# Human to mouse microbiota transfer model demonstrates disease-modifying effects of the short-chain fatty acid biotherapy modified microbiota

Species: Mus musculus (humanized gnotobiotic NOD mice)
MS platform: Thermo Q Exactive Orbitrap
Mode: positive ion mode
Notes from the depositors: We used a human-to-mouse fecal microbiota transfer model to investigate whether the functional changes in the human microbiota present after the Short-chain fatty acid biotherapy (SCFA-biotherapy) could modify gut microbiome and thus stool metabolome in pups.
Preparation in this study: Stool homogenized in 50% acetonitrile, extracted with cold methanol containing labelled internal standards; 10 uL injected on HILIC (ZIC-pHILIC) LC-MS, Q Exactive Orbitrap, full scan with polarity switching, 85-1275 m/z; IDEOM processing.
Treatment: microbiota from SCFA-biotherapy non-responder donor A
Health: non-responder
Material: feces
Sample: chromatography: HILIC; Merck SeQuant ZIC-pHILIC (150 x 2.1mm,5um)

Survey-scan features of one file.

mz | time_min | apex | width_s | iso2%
278.143 | 13.48 | 1.6e6 | 20 | -
401.167 | 13.48 | 1.3e6 | 26 | -
407.197 | 13.48 | 1.3e6 | 16 | -
222.098 | 13.49 | 4.6e6 | 46 | -
292.154 | 13.49 | 2.4e6 | 24 | -
274.140 | 13.49 | 1.5e6 | 24 | -
353.119 | 13.49 | 1.4e6 | 24 | -
319.151 | 13.51 | 2.2e6 | 25 | -
316.139 | 13.51 | 1.7e6 | 18 | -
436.194 | 13.51 | 1.7e6 | 28 | -
436.241 | 13.51 | 1.6e6 | 21 | -
370.198 | 13.52 | 6.3e6 | 17 | -
211.058 | 13.52 | 3.5e6 | 21 | -
326.146 | 13.52 | 3.1e6 | 46 | -
349.111 | 13.52 | 2.2e6 | 46 | -
171.066 | 13.52 | 1.2e6 | 42 | -
402.152 | 13.54 | 4.8e6 | 26 | -
332.132 | 13.54 | 3.9e6 | 41 | -
261.128 | 13.54 | 3.0e6 | 33 | -
354.203 | 13.54 | 1.6e6 | 11 | -
216.135 | 13.54 | 1.5e6 | 18 | -
379.149 | 13.54 | 1.2e6 | 22 | -
375.224 | 13.55 | 3.4e6 | 15 | -
325.176 | 13.55 | 2.4e6 | 16 | -
355.150 | 13.55 | 1.6e6 | 23 | -
361.125 | 13.55 | 1.3e6 | 26 | -
333.214 | 13.57 | 3.5e6 | 16 | -
442.144 | 13.57 | 1.7e6 | 26 | -
397.245 | 13.57 | 1.2e6 | 26 | -
275.161 | 13.58 | 4.6e6 | 19 | -
202.119 | 13.58 | 3.5e6 | 18 | -
323.183 | 13.58 | 3.1e6 | 22 | -
346.198 | 13.58 | 2.4e6 | 16 | -
299.122 | 13.58 | 2.0e6 | 36 | -
358.170 | 13.58 | 1.5e6 | 16 | -
364.199 | 13.60 | 4.3e6 | 16 | -
296.161 | 13.60 | 3.4e6 | 16 | -
303.204 | 13.60 | 3.2e6 | 15 | -
357.165 | 13.60 | 2.6e6 | 16 | -
245.064 | 13.60 | 1.9e6 | 37 | -
284.126 | 13.60 | 1.8e6 | 28 | -
122.024 | 13.60 | 1.7e6 | 30 | -
304.122 | 13.60 | 1.6e6 | 16 | -
363.188 | 13.60 | 1.4e6 | 11 | -
245.077 | 13.61 | 1.5e6 | 18 | -
112.040 | 13.61 | 1.4e6 | 37 | -
360.225 | 13.64 | 3.4e6 | 15 | -
305.077 | 13.64 | 1.8e6 | 20 | -
326.172 | 13.64 | 1.4e6 | 19 | -
394.163 | 13.64 | 1.2e6 | 27 | -
290.123 | 13.66 | 5.7e6 | 23 | -
361.209 | 13.66 | 3.4e6 | 16 | -
361.174 | 13.66 | 2.5e6 | 27 | -
362.209 | 13.66 | 1.4e6 | 36 | -
367.188 | 13.66 | 1.2e6 | 16 | -
243.146 | 13.67 | 4.7e6 | 24 | -
664.118 | 13.67 | 2.7e6 | 16 | -
254.078 | 13.67 | 2.5e6 | 21 | -
335.161 | 13.67 | 2.1e6 | 16 | -
360.071 | 13.67 | 1.4e6 | 19 | -
248.125 | 13.69 | 2.4e6 | 17 | -
307.102 | 13.69 | 1.9e6 | 51 | -
378.177 | 13.70 | 4.8e6 | 28 | -
348.071 | 13.70 | 4.5e6 | 15 | -
218.114 | 13.70 | 3.9e6 | 18 | -
135.056 | 13.70 | 2.5e6 | 30 | -
296.135 | 13.70 | 2.0e6 | 89 | -
189.124 | 13.70 | 1.6e6 | 18 | -
188.104 | 13.70 | 1.5e6 | 38 | -
168.077 | 13.72 | 3.2e6 | 17 | -
416.155 | 13.72 | 1.3e6 | 33 | -
254.114 | 13.72 | 1.2e6 | 18 | -
132.066 | 13.73 | 3.3e6 | 18 | -
150.077 | 13.73 | 3.1e6 | 16 | -
328.138 | 13.73 | 2.0e6 | 16 | -
294.182 | 13.73 | 1.9e6 | 13 | -
284.144 | 13.75 | 3.6e6 | 16 | -
240.098 | 13.75 | 2.1e6 | 31 | -
332.563 | 13.75 | 1.6e6 | 15 | -
274.104 | 13.76 | 5.6e6 | 26 | -
330.131 | 13.76 | 4.8e6 | 21 | -
300.107 | 13.76 | 1.9e6 | 47 | -
458.188 | 13.76 | 1.6e6 | 19 | -
245.125 | 13.76 | 1.2e6 | 22 | -
288.121 | 13.78 | 2.6e6 | 28 | -
300.167 | 13.78 | 1.6e6 | 14 | -
260.172 | 13.78 | 1.3e6 | 12 | -
345.179 | 13.78 | 1.3e6 | 30 | -
114.055 | 13.80 | 1.2e6 | 56 | -
198.077 | 13.81 | 4.5e6 | 57 | -
227.075 | 13.81 | 1.3e6 | 17 | -
205.119 | 13.83 | 3.6e6 | 17 | -
184.072 | 13.83 | 1.4e6 | 23 | -
187.108 | 13.83 | 1.2e6 | 24 | -
302.122 | 13.83 | 1.2e6 | 20 | -
227.140 | 13.84 | 2.5e6 | 15 | -
304.138 | 13.84 | 2.4e6 | 12 | -
306.119 | 13.87 | 4.6e6 | 44 | -
375.177 | 13.87 | 1.9e6 | 36 | -
388.161 | 13.87 | 1.6e6 | 21 | -
244.093 | 13.87 | 1.3e6 | 25 | -
399.178 | 13.87 | 1.3e6 | 52 | -
418.203 | 13.89 | 1.8e6 | 19 | -
173.093 | 13.89 | 1.8e6 | 17 | -
244.130 | 13.90 | 3.7e6 | 27 | -
351.228 | 13.90 | 2.4e6 | 29 | -
294.105 | 13.90 | 2.0e6 | 11 | -
191.103 | 13.90 | 1.8e6 | 17 | -
208.082 | 13.90 | 1.4e6 | 28 | -
245.150 | 13.90 | 1.3e6 | 15 | -
504.257 | 13.90 | 1.2e6 | 15 | -
282.120 | 13.92 | 4.2e6 | 28 | -
132.102 | 13.92 | 3.6e6 | 15 | -
178.108 | 13.93 | 4.8e6 | 15 | -
224.092 | 13.93 | 4.7e6 | 36 | -
313.176 | 13.93 | 4.1e6 | 15 | -
355.163 | 13.93 | 2.1e6 | 13 | -
403.195 | 13.93 | 1.7e6 | 14 | -
235.101 | 13.93 | 1.3e6 | 40 | -
230.114 | 13.95 | 4.1e6 | 18 | -
316.151 | 13.95 | 3.9e6 | 19 | -
348.127 | 13.95 | 1.9e6 | 28 | -
300.192 | 13.95 | 1.9e6 | 24 | -
277.104 | 13.95 | 1.8e6 | 46 | -
234.134 | 13.95 | 1.5e6 | 59 | -
392.134 | 13.96 | 3.5e6 | 21 | -
325.139 | 13.96 | 2.0e6 | 19 | -
220.130 | 13.96 | 1.7e6 | 15 | -
260.077 | 13.96 | 1.4e6 | 28 | -
322.177 | 13.98 | 4.2e6 | 15 | -
329.133 | 13.98 | 1.3e6 | 18 | -
580.293 | 13.98 | 1.3e6 | 7 | -
338.183 | 13.99 | 6.2e6 | 19 | -
322.139 | 13.99 | 3.9e6 | 14 | -
90.055 | 13.99 | 3.2e6 | 15 | -
283.165 | 13.99 | 2.7e6 | 29 | -
226.083 | 13.99 | 2.1e6 | 13 | -
283.128 | 13.99 | 1.9e6 | 14 | -
319.163 | 13.99 | 1.2e6 | 32 | -
314.124 | 14.01 | 3.8e6 | 18 | -
229.082 | 14.01 | 2.3e6 | 14 | -
130.098 | 14.01 | 2.0e6 | 72 | -
270.134 | 14.01 | 1.6e6 | 26 | -
407.199 | 14.01 | 1.5e6 | 12 | -
232.119 | 14.02 | 4.9e6 | 19 | -
387.189 | 14.02 | 2.5e6 | 19 | -
162.113 | 14.02 | 2.1e6 | 15 | -
274.128 | 14.02 | 1.8e6 | 20 | -
579.792 | 14.02 | 1.6e6 | 19 | -
471.193 | 14.02 | 1.2e6 | 15 | -
178.072 | 14.04 | 4.5e6 | 24 | -
460.205 | 14.04 | 2.5e6 | 17 | -
382.198 | 14.04 | 1.5e6 | 28 | -
382.171 | 14.05 | 3.4e6 | 17 | -
399.187 | 14.05 | 1.3e6 | 14 | -
292.166 | 14.05 | 1.2e6 | 6 | -
470.188 | 14.07 | 3.1e6 | 37 | -
327.155 | 14.07 | 2.2e6 | 45 | -
246.109 | 14.08 | 3.3e6 | 20 | -
286.149 | 14.08 | 3.1e6 | 15 | -
344.156 | 14.08 | 2.0e6 | 46 | -
409.182 | 14.08 | 1.7e6 | 26 | -
278.064 | 14.10 | 5.3e6 | 25 | -
208.611 | 14.10 | 3.8e6 | 15 | -
310.177 | 14.10 | 3.2e6 | 19 | -
406.146 | 14.10 | 1.5e6 | 22 | -
160.061 | 14.10 | 1.3e6 | 17 | -
218.103 | 14.11 | 4.9e6 | 22 | -
261.145 | 14.11 | 2.2e6 | 20 | -
188.092 | 14.11 | 1.9e6 | 21 | -
368.155 | 14.11 | 1.7e6 | 27 | -
390.200 | 14.11 | 1.5e6 | 14 | -
366.177 | 14.11 | 1.3e6 | 17 | -
220.061 | 14.11 | 1.2e6 | 22 | -
254.065 | 14.13 | 1.2e6 | 39 | -
367.149 | 14.13 | 1.2e6 | 22 | -
232.082 | 14.14 | 3.9e6 | 49 | -
276.193 | 14.14 | 2.4e6 | 15 | -
298.149 | 14.14 | 1.5e6 | 25 | -
209.093 | 14.16 | 3.9e6 | 13 | -
347.182 | 14.16 | 1.7e6 | 22 | -
353.171 | 14.17 | 2.0e6 | 15 | -
486.182 | 14.17 | 1.2e6 | 35 | -
271.129 | 14.19 | 3.7e6 | 30 | -
294.167 | 14.19 | 2.9e6 | 18 | -
258.218 | 14.19 | 2.1e6 | 32 | -
345.165 | 14.19 | 1.3e6 | 18 | -
241.119 | 14.22 | 2.0e6 | 23 | -
375.224 | 14.22 | 1.4e6 | 16 | -
245.114 | 14.25 | 3.3e6 | 18 | -
345.214 | 14.25 | 1.9e6 | 15 | -
426.199 | 14.25 | 1.6e6 | 19 | -
379.151 | 14.25 | 1.3e6 | 22 | -
321.130 | 14.27 | 2.9e6 | 20 | -
341.170 | 14.27 | 2.2e6 | 30 | -
343.148 | 14.27 | 2.0e6 | 38 | -
403.135 | 14.27 | 1.6e6 | 26 | -
174.088 | 14.28 | 3.9e6 | 19 | -
394.210 | 14.28 | 2.4e6 | 15 | -
401.168 | 14.28 | 1.2e6 | 25 | -
